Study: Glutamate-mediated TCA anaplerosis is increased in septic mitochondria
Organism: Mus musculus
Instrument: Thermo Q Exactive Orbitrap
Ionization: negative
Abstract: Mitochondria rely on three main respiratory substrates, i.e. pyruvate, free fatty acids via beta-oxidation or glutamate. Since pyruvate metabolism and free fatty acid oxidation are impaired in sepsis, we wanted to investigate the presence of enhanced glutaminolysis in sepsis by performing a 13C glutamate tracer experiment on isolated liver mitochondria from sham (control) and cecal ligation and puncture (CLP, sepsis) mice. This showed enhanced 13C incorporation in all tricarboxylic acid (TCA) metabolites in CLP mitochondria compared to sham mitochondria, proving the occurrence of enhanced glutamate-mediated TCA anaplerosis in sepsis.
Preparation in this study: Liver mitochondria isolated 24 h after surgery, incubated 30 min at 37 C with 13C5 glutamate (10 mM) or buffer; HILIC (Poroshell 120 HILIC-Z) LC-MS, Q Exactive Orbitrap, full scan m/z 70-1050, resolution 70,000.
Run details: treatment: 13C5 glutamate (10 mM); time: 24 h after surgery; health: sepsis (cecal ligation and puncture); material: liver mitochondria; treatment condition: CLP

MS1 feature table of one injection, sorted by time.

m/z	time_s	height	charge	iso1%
299.235	1785	4.5e5	1	18
359.256	1786	7.8e5	1	19
271.229	1786	2.7e6	1	17
243.197	1787	2.7e6	1	14
429.371	1787	2.1e5	-	-
310.178	1788	6.7e5	-	-
385.251	1788	2.6e5	1	24
221.155	1788	1.7e6	1	15
483.313	1789	6.2e5	1	35
414.303	1789	5.9e5	1	27
389.282	1789	2.6e5	1	30
283.265	1790	4.7e6	-	-
617.274	1790	4.5e5	1	37
346.261	1790	4.4e5	1	21
319.229	1790	3.8e5	1	20
332.272	1790	2.7e5	-	-
349.166	1790	3.3e5	-	-
365.282	1790	2.4e5	1	26
555.351	1791	5.2e5	-	-
401.259	1792	2.6e5	1	24
425.303	1792	1.3e6	1	23
415.319	1792	3.0e5	-	-
542.254	1793	3.7e5	1	22
323.235	1793	2.7e5	-	-
313.177	1794	2.2e5	-	-
279.164	1795	7.1e5	1	15
287.224	1795	4.8e5	1	17
279.146	1795	2.9e5	-	-
505.259	1796	1.9e6	1	25
257.155	1796	2.5e5	-	-
295.229	1796	4.1e6	1	18
278.225	1796	4.1e5	1	19
159.103	1798	5.2e6	-	-
268.229	1798	6.2e5	1	17
328.250	1798	4.7e5	-	-
232.171	1798	3.7e5	1	19
376.262	1798	2.5e5	-	-
355.297	1798	2.2e5	1	24
529.259	1798	8.4e5	1	32
428.209	1798	3.0e5	1	23
199.171	1800	2.4e6	1	13
393.349	1800	2.8e5	1	29
323.169	1800	1.0e6	-	-
311.160	1801	1.2e6	-	-
343.229	1801	6.0e5	1	27
183.012	1802	7.1e5	-	-
385.308	1802	3.0e5	1	26
643.444	1802	3.4e5	1	45
325.287	1802	2.9e5	-	-
623.346	1802	2.3e5	1	30
393.173	1803	2.4e6	1	20
77.794	1803	3.4e5	-	-
475.176	1803	2.9e5	-	-
277.185	1803	3.6e5	-	-
243.197	1803	2.9e5	-	-
125.097	1804	3.3e6	1	8
481.259	1804	3.3e6	1	24
203.129	1804	9.6e5	1	13
347.245	1804	5.9e5	1	22
143.108	1804	4.1e5	-	-
284.224	1804	4.0e5	1	18
323.200	1804	2.8e5	-	-
293.213	1805	1.1e6	1	17
362.246	1805	2.1e5	-	-
198.150	1806	2.2e5	-	-
417.335	1806	4.3e5	-	-
469.439	1806	4.1e5	-	-
481.314	1807	3.9e5	-	-
417.323	1807	2.8e5	-	-
443.387	1807	2.8e5	1	27
391.310	1807	4.4e5	1	25
554.348	1808	1.7e6	-	-
923.500	1809	2.7e5	-	-
371.293	1809	3.6e5	1	21
271.229	1810	1.1e6	-	-
397.228	1810	3.0e6	1	17
269.207	1810	1.9e6	1	15
305.249	1811	1.2e6	-	-
283.229	1811	4.9e5	1	23
184.135	1811	2.6e5	-	-
369.277	1811	7.0e5	-	-
360.222	1811	4.2e5	1	25
247.171	1811	4.0e5	1	16
415.308	1812	4.9e5	1	25
402.278	1813	3.1e5	-	-
480.311	1813	1.4e6	-	-
306.253	1813	2.5e5	-	-
313.239	1814	6.9e5	1	21
250.182	1814	5.2e5	1	17
331.268	1814	1.7e6	-	-
305.174	1815	3.0e5	-	-
441.254	1816	1.1e6	1	22
293.213	1817	2.4e6	1	19
319.229	1817	8.8e5	1	22
317.213	1817	2.8e5	1	28
337.287	1818	6.3e5	1	28
481.259	1818	2.6e5	-	-
389.077	1818	2.2e5	-	-
677.292	1818	2.2e5	1	33
415.355	1818	3.1e6	1	25
